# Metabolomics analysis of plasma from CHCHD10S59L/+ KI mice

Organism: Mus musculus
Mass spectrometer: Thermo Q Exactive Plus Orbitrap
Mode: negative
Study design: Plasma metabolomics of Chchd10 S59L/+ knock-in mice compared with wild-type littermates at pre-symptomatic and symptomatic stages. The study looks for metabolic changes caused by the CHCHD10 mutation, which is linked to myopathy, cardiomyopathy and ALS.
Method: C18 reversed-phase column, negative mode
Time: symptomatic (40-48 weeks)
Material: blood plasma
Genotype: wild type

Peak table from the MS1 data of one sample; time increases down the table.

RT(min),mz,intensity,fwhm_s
1.11,290.691,2.3e5,3
1.11,479.082,1.9e5,4
1.11,118.997,3.2e5,9
1.12,740.349,2.5e5,3
1.12,231.045,6.0e5,5
1.13,415.067,9.3e5,7
1.13,124.990,8.3e5,12
1.13,161.045,7.8e5,6
1.13,674.041,4.8e5,8
1.13,196.895,2.4e5,6
1.13,186.113,2.4e5,6
1.13,133.923,2.3e5,5
1.13,443.921,6.6e5,6
1.13,145.923,2.6e5,4
1.13,249.025,2.3e5,2
1.14,786.975,3.3e5,4
1.14,219.015,2.1e5,2
1.14,284.911,1.7e5,2
1.14,88.039,6.0e5,4
1.14,94.980,3.6e5,6
1.14,273.065,3.3e5,5
1.14,225.061,2.3e5,4
1.14,153.005,2.2e5,3
1.14,129.018,2.2e5,5
1.14,118.926,2.9e5,10
1.14,390.054,2.8e5,2
1.14,86.022,2.2e5,11
1.14,688.005,2.1e5,2
1.15,122.975,5.9e5,6
1.15,247.058,1.8e5,3
1.15,174.040,3.1e5,7
1.15,143.081,2.2e5,5
1.16,360.999,4.2e5,5
1.16,140.985,3.9e5,5
1.16,126.904,3.3e5,4
1.16,165.040,1.1e6,10
1.16,104.927,7.1e5,22
1.16,78.971,2.2e5,13
1.17,227.983,2.8e5,3
1.17,161.028,1.9e5,2
1.17,100.932,1.8e5,3
1.17,100.925,2.2e5,3
1.17,145.923,2.1e5,2
1.18,259.951,4.5e5,6
1.18,113.023,2.8e5,8
1.18,553.164,2.8e5,4
1.18,138.970,5.5e5,6
1.18,67.274,1.8e5,7
1.18,690.001,1.0e6,9
1.18,373.009,3.0e5,4
1.19,641.090,8.6e5,22
1.19,445.097,6.2e5,7
1.20,96.959,1.0e6,9
1.20,103.002,6.6e5,5
1.20,117.918,4.0e5,17
1.20,416.963,4.0e5,6
1.20,111.019,3.5e5,5
1.20,691.003,3.4e5,8
1.20,101.023,3.4e5,9
1.20,180.981,2.6e5,10
1.20,153.997,2.4e5,5
1.20,87.031,1.7e5,4
1.20,88.039,9.3e5,2
1.20,586.183,2.9e5,7
1.20,390.065,2.8e5,2
1.21,687.003,5.5e5,8
1.21,390.055,3.6e5,1
1.21,404.070,3.3e5,3
1.21,143.034,1.7e5,3
1.22,226.976,3.2e5,7
1.22,233.030,2.8e5,9
1.22,300.006,8.6e5,9
1.22,186.045,4.7e5,5
1.22,243.063,4.2e5,6
1.22,177.040,3.5e5,16
1.22,129.018,2.8e5,4
1.22,632.092,3.9e5,21
1.22,635.094,3.7e5,7
1.23,188.949,9.4e5,4
1.23,259.058,3.6e5,4
1.23,59.011,3.1e5,13
1.23,412.964,3.0e5,2
1.23,91.027,1.0e6,4
1.23,88.039,7.1e5,2
1.24,118.926,2.6e5,3
1.25,291.174,6.1e5,2
1.25,291.223,4.5e5,7
1.25,290.691,2.6e5,6
1.25,60.595,1.6e5,3
1.25,203.103,8.0e5,13
1.26,86.023,3.9e5,5
1.26,99.007,3.1e5,8
1.26,247.058,2.8e5,5
1.27,173.056,3.5e5,7
1.27,291.731,3.4e5,19
1.27,145.097,2.8e5,10
1.27,418.964,4.7e5,8
1.27,386.034,3.5e5,9
1.28,187.072,7.1e5,5
1.28,157.097,6.3e5,11
1.28,404.071,4.4e5,4
1.28,87.030,2.2e5,2
1.29,291.477,4.2e5,9
1.29,190.035,3.9e5,14
1.29,635.095,3.5e5,1
1.29,72.896,3.1e5,7
1.29,59.012,3.1e5,11
1.29,86.023,3.1e5,2
1.29,114.054,2.6e5,6
1.29,691.004,2.5e5,2
1.30,285.074,1.0e6,10
1.30,88.039,9.9e5,5
1.30,274.077,5.2e5,14
1.31,248.097,5.1e5,5
1.31,58.003,2.9e5,15
1.31,86.022,3.3e5,4
1.31,87.030,1.7e5,2
1.31,113.023,2.9e5,5
1.31,58.004,2.9e5,14
1.31,239.077,2.0e5,2
1.32,174.040,5.1e5,4
1.32,176.056,3.0e5,4
1.32,100.925,1.9e5,3
1.32,662.100,3.0e5,13
1.33,627.092,7.4e5,14
1.33,273.066,3.9e5,5
1.33,132.029,2.5e5,23
1.33,147.029,7.6e5,5
1.33,390.019,2.5e5,2
1.33,72.896,1.9e5,1
1.34,644.089,8.1e5,12
1.34,86.023,3.6e5,2
1.34,608.092,2.4e5,3
1.34,207.051,5.9e5,2
1.34,87.031,2.1e5,2
1.35,418.964,3.8e5,9
1.35,393.014,1.1e6,6
1.35,68.994,4.9e5,17
1.35,226.976,3.0e5,8
1.35,586.182,2.7e5,2
1.36,315.042,9.6e5,12
1.36,642.093,3.5e5,7
1.36,78.958,3.2e5,6
1.36,219.014,2.3e5,5
1.36,117.018,2.1e5,1
1.37,290.693,2.1e5,3
1.37,242.043,1.6e5,3
1.37,412.965,4.0e5,2
1.37,635.094,3.8e5,6
1.37,607.133,3.4e5,4
1.38,71.012,7.1e5,3
1.38,88.039,6.0e5,2
1.38,137.891,3.7e5,6
1.38,203.067,3.2e5,14
1.38,646.090,5.4e5,10
1.39,740.258,2.2e5,2
1.39,291.214,1.0e6,6
1.39,99.924,9.1e5,7
1.39,143.082,4.0e5,3
1.39,173.008,1.1e6,7
1.39,607.161,2.5e5,4
1.39,415.964,2.0e5,2
1.39,344.164,2.0e5,3
1.39,135.030,1.7e5,3
1.40,217.016,2.8e5,3
1.40,628.095,2.7e5,8
1.40,341.002,2.7e5,7
1.40,608.092,2.4e5,2
1.40,135.970,2.0e5,6
1.40,171.077,2.0e5,2
1.41,373.009,3.5e5,12
1.41,692.006,2.6e5,5
1.41,129.018,8.0e5,7
1.41,290.955,5.5e5,5
1.41,483.111,3.7e5,6
1.41,714.010,2.0e5,16
1.41,58.302,1.8e5,6
1.42,661.098,9.0e5,12
1.42,88.039,3.4e5,2
1.42,247.057,1.9e5,16
1.42,112.011,5.7e5,7
1.42,85.028,3.4e5,7
1.43,639.150,7.0e5,5
1.43,685.004,2.0e5,5
1.43,390.055,9.6e5,13
1.43,225.061,2.2e5,18
1.43,412.965,1.7e5,4
1.44,691.004,2.7e5,6
1.44,640.153,2.3e5,4
1.45,190.950,2.2e5,5
1.45,343.826,1.9e5,3
1.45,691.059,7.9e5,5
1.45,90.026,6.2e5,9
1.45,391.057,2.1e5,5
1.45,88.038,2.0e5,2
1.45,406.993,2.0e5,5
1.46,101.023,5.7e5,17
1.46,333.004,2.7e5,10
1.46,447.960,4.2e5,5
1.46,113.023,2.7e5,6
